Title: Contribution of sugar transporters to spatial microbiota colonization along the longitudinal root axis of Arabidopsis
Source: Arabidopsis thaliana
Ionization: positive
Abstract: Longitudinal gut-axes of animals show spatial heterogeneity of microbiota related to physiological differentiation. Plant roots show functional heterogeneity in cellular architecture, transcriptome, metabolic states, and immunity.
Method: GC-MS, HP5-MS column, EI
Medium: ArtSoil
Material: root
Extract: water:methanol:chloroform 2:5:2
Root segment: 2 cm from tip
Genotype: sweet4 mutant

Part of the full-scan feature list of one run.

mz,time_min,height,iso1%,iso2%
171.0,23.52,1.7e3,-,-
469.3,23.52,1.6e3,-,-
484.5,23.52,9.2e3,39,12
159.1,23.52,8.0e3,-,-
95.1,23.52,6.2e3,-,-
139.1,23.52,4.4e3,-,-
173.1,23.52,3.9e3,-,-
123.1,23.52,3.6e3,-,-
215.1,23.52,3.2e3,-,-
211.1,23.52,2.6e3,-,-
146.1,23.52,2.5e3,-,-
118.0,23.52,1.5e3,-,-
229.1,23.52,1.5e3,-,-
177.9,23.52,1.4e3,-,-
164.0,23.52,1.3e3,-,-
130.0,23.52,4.2e3,-,-
110.0,23.52,1.6e3,-,-
92.0,23.52,1.6e3,-,-
196.1,23.52,1.4e3,-,-
204.1,23.58,5.1e3,-,-
315.0,23.60,2.6e3,-,-
361.2,23.67,4.4e3,-,-
232.0,23.67,2.5e3,-,-
393.1,23.67,6.4e3,38,18
450.2,23.67,3.3e3,-,-
169.0,23.67,2.3e3,-,-
362.1,23.67,1.9e3,-,-
305.0,23.67,1.5e3,-,-
321.1,23.67,4.1e3,31,13
451.2,23.67,1.9e3,-,-
431.1,23.69,2.8e3,-,-
405.1,23.69,1.9e3,-,-
295.1,23.69,5.3e3,31,-
503.1,23.69,3.4e3,-,-
504.1,23.69,2.0e3,-,-
505.1,23.69,1.3e3,34,-
429.1,23.70,9.6e3,-,-
369.1,23.70,3.0e3,38,27
415.0,23.70,2.0e3,-,-
432.0,23.70,1.4e3,43,-
206.0,23.70,1.3e3,-,-
430.1,23.70,4.6e3,-,-
324.9,23.70,1.6e3,-,-
297.0,23.70,1.4e3,-,-
400.9,23.71,1.6e3,-,-
194.0,23.91,1.7e3,-,-
285.1,23.91,1.5e3,-,-
101.0,23.91,3.2e3,-,-
222.1,23.91,1.5e3,-,-
184.0,23.91,1.4e3,-,-
132.1,23.91,7.8e3,-,-
106.0,23.91,7.1e3,-,-
259.2,23.91,6.4e3,24,-
187.1,23.91,5.9e3,-,-
169.0,23.91,5.1e3,-,-
228.2,23.91,4.3e3,-,-
139.1,23.91,3.9e3,-,-
82.1,23.91,3.8e3,-,-
128.1,23.91,3.2e3,-,-
183.1,23.91,3.0e3,-,-
178.1,23.91,2.9e3,-,-
176.1,23.91,2.8e3,-,-
84.1,23.91,2.4e3,-,-
61.0,23.91,2.2e3,-,-
138.1,23.91,2.1e3,-,-
232.1,23.91,1.7e3,-,-
242.1,23.91,1.5e3,-,-
146.1,23.92,1.2e4,-,-
155.1,23.92,1.1e4,-,-
67.0,23.92,1.1e4,-,-
117.0,23.92,1.1e4,-,-
175.1,23.92,1.0e4,-,-
157.1,23.92,9.9e3,-,-
215.2,23.92,9.6e3,-,-
189.1,23.92,9.4e3,21,-
134.1,23.92,9.3e3,-,-
355.3,23.92,8.2e3,-,-
108.1,23.92,7.4e3,-,-
125.1,23.92,7.3e3,-,-
199.1,23.92,7.3e3,-,-
144.1,23.92,6.6e3,-,-
99.1,23.92,6.2e3,-,-
245.2,23.92,5.9e3,25,-
115.0,23.92,5.8e3,-,-
214.2,23.92,5.3e3,-,-
354.3,23.92,5.3e3,-,-
136.1,23.92,5.2e3,-,-
94.1,23.92,5.0e3,-,-
241.2,23.92,4.6e3,-,-
118.1,23.92,4.6e3,-,-
218.1,23.92,4.6e3,-,-
179.1,23.92,4.4e3,-,-
231.2,23.92,4.4e3,-,-
205.1,23.92,4.4e3,-,-
288.3,23.92,4.2e3,-,-
368.3,23.92,4.0e3,39,-
181.1,23.92,3.8e3,-,-
200.1,23.92,3.7e3,-,-
92.1,23.92,3.7e3,-,-
196.1,23.92,3.6e3,-,-
